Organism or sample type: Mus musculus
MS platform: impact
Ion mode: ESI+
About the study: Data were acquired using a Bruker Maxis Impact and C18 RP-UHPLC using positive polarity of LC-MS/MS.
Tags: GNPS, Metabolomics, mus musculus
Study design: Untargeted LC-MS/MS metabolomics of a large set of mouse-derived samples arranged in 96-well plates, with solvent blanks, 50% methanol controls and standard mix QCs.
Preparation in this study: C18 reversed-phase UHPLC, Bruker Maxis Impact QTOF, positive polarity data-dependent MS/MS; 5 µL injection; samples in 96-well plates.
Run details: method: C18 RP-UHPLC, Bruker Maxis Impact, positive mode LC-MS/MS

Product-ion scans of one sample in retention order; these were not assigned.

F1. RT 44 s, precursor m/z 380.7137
136.061|14;
162.076|27;
173.091|4;
188.056|16;
192.051|17;
206.066|12;
234.061|17;
252.072|100;
253.075|5

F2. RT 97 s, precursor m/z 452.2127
84.045|6;
91.055|8;
102.054|13;
110.070|10;
119.050|9;
127.050|12;
129.101|26;
130.051|7;
136.075|100;
137.078|10;
156.078|6;
166.085|7;
175.068|14;
175.118|18;
203.068|7;
207.113|9;
223.105|11;
235.142|10;
302.097|9;
373.222|11;
390.239|8;
445.719|9

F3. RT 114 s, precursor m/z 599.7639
130.048|4;
136.075|100;
137.078|12;
173.056|7;
175.072|10;
185.053|5;
203.067|5;
234.146|8;
235.146|6;
245.077|4;
251.100|4;
302.097|9;
320.125|4;
345.176|9;
348.118|12;
362.201|5;
366.129|13;
373.135|10;
433.239|6;
562.282|5

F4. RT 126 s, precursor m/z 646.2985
86.097|24;
129.101|14;
147.111|16;
171.074|14;
183.149|35;
185.092|98;
196.061|27;
213.087|100;
214.087|13;
243.110|11;
248.159|59;
291.131|11;
326.172|33;
359.192|11;
377.202|13;
424.147|11;
454.225|17;
506.248|19;
587.786|18;
588.281|11;
621.272|11;
646.299|22

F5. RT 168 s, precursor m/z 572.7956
86.098|38;
110.072|24;
127.086|21;
129.102|22;
136.074|27;
155.081|30;
159.113|32;
173.128|61;
175.117|27;
183.114|36;
186.124|35;
187.108|66;
187.143|47;
199.107|24;
201.124|100;
214.118|58;
215.139|73;
246.154|23;
365.672|25;
476.740|37;
477.245|28;
570.302|45

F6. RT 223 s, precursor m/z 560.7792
86.097|10;
132.101|15;
136.075|19;
185.091|8;
186.088|7;
213.087|18;
215.139|6;
223.107|100;
224.111|14;
231.170|9;
251.102|44;
252.107|6;
269.124|7;
270.109|17;
287.135|28;
370.171|8;
380.146|35;
381.149|8;
398.167|33;
399.170|8;
493.230|8;
497.237|7

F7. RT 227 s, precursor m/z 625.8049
136.075|7;
246.124|7;
283.175|5;
477.991|6;
540.007|13;
541.010|10;
558.015|5;
622.029|51;
623.031|100;
624.032|17

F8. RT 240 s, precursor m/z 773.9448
126.021|32;
319.241|5;
337.252|20;
338.256|5;
355.262|15;
356.267|4;
462.268|51;
463.270|15;
464.268|5;
480.278|100;
481.281|35;
482.280|10;
498.288|12;
499.291|4

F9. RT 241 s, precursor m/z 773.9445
126.021|38;
208.063|4;
319.242|6;
337.252|21;
338.256|6;
355.263|17;
462.267|54;
463.270|15;
464.267|5;
480.278|100;
481.281|31;
482.281|9;
498.288|11

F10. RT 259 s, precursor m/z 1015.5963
337.252|13;
462.267|100;
463.270|29;
464.275|12;
480.277|43;
481.280|13;
482.282|5;
498.288|24;
499.290|8;
516.298|9

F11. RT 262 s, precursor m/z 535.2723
126.021|13;
148.003|36;
208.064|8;
227.142|8;
319.240|12;
337.252|35;
338.254|10;
395.256|12;
413.266|18;
462.267|100;
463.269|28;
464.267|8;
480.278|7;
484.250|26;
485.253|4;
500.214|23;
501.218|8;
502.259|15;
503.260|4;
518.224|18;
519.228|4;
520.267|8

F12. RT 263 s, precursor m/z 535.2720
126.021|11;
148.003|49;
208.063|8;
213.163|6;
227.143|10;
319.241|12;
337.251|43;
338.255|11;
377.248|6;
395.255|14;
413.265|18;
462.267|100;
463.270|31;
464.270|9;
480.276|13;
484.249|28;
485.250|7;
500.214|23;
501.217|8;
502.258|17;
518.223|12;
520.274|10

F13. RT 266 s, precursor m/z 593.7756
86.096|14;
101.072|11;
120.079|100;
129.101|16;
130.064|11;
132.098|20;
159.090|12;
173.126|56;
201.123|46;
235.106|9;
263.102|10;
275.170|9;
279.173|15;
362.103|24;
364.097|8;
481.169|9;
504.265|9;
544.204|10;
552.218|8;
554.250|16;
572.255|11;
591.310|12

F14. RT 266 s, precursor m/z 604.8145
86.097|5;
120.079|15;
129.068|4;
129.102|10;
136.078|4;
159.090|8;
180.098|6;
185.165|5;
187.106|12;
199.179|5;
227.176|15;
229.155|32;
233.164|9;
263.141|5;
276.170|6;
357.179|100;
358.185|19;
429.263|6;
480.248|7;
481.260|4;
482.263|5;
554.248|6

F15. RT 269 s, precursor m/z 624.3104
247.110|5;
477.988|4;
540.006|11;
622.029|100

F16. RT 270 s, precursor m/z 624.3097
477.989|4;
540.005|12;
622.029|100

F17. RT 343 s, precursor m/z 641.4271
149.095|100;
150.099|12;
411.328|17;
411.359|20;
412.330|5;
429.337|13

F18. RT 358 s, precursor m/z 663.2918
98.985|4;
155.009|29;
173.021|9;
197.082|4;
211.036|7;
229.047|6;
234.981|4;
291.003|4;
337.273|100;
338.277|32;
339.283|4;
473.267|5;
485.356|20;
486.363|4;
487.378|4;
622.030|8;
661.387|4

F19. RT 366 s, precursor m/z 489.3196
151.075|7;
154.060|5;
182.059|5;
184.073|13;
197.080|100;
198.083|13

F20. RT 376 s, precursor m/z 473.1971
93.069|6;
98.982|6;
135.114|6;
137.129|6;
147.113|5;
155.011|12;
173.020|7;
192.956|7;
299.256|30;
306.278|27;
337.199|7;
337.273|100;
369.140|10;
387.151|9;
405.162|68;
406.165|9;
407.164|8;
423.170|46;
424.175|10;
425.184|6;
428.174|6;
473.196|24

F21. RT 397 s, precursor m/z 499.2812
120.964|7;
136.929|5;
154.941|5;
195.001|13;
228.980|4;
308.940|9;
339.213|4;
339.290|46;
340.290|9;
419.181|7;
441.236|11;
457.200|11;
459.247|100;
460.253|23;
467.296|8;
475.213|93;
476.216|20;
493.225|6;
497.351|4

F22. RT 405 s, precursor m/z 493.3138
133.030|2;
195.001|3;
327.285|5;
328.299|3;
447.244|13;
448.255|5;
493.313|100

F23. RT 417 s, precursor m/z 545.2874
155.010|9;
172.952|7;
173.020|8;
207.996|11;
210.967|7;
228.977|9;
308.945|12;
326.957|5;
341.305|100;
342.307|20;
364.974|10;
382.982|6;
443.253|8;
459.220|8;
461.265|42;
462.270|5;
477.228|69;
478.231|15;
495.237|39;
496.245|12;
534.254|12;
535.254|5

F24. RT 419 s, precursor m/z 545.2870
81.070|6;
120.964|7;
155.014|6;
173.019|8;
176.991|8;
195.003|11;
207.997|31;
210.969|5;
341.304|77;
342.308|13;
354.302|10;
443.251|27;
461.265|100;
462.269|17;
477.225|31;
478.224|6;
495.242|8;
534.249|7

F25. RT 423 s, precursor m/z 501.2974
136.932|6;
154.942|6;
172.950|5;
195.002|13;
210.968|6;
228.976|9;
270.926|6;
290.934|5;
308.944|21;
326.954|15;
341.305|54;
342.311|9;
364.971|15;
381.298|5;
421.198|6;
443.253|12;
461.264|100;
462.266|19;
477.228|50;
478.237|10;
495.237|30;
496.246|9

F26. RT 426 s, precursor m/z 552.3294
88.039|8;
98.984|8;
106.050|5;
155.010|10;
173.021|12;
293.282|11;
367.322|100;
368.323|25;
380.314|16

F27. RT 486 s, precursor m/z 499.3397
140.067|11;
156.962|23;
337.215|5;
465.239|21;
497.261|34;
497.314|6;
499.341|100

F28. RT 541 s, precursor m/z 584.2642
286.131|12;
297.122|6;
299.138|100;
300.141|17

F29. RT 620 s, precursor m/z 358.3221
161.095|8;
203.143|11;
205.158|7;
219.144|6;
219.174|100;
220.177|16;
273.220|20;
343.299|14;
344.298|6

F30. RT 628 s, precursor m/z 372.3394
217.159|24;
233.190|100;
234.192|16;
235.196|4
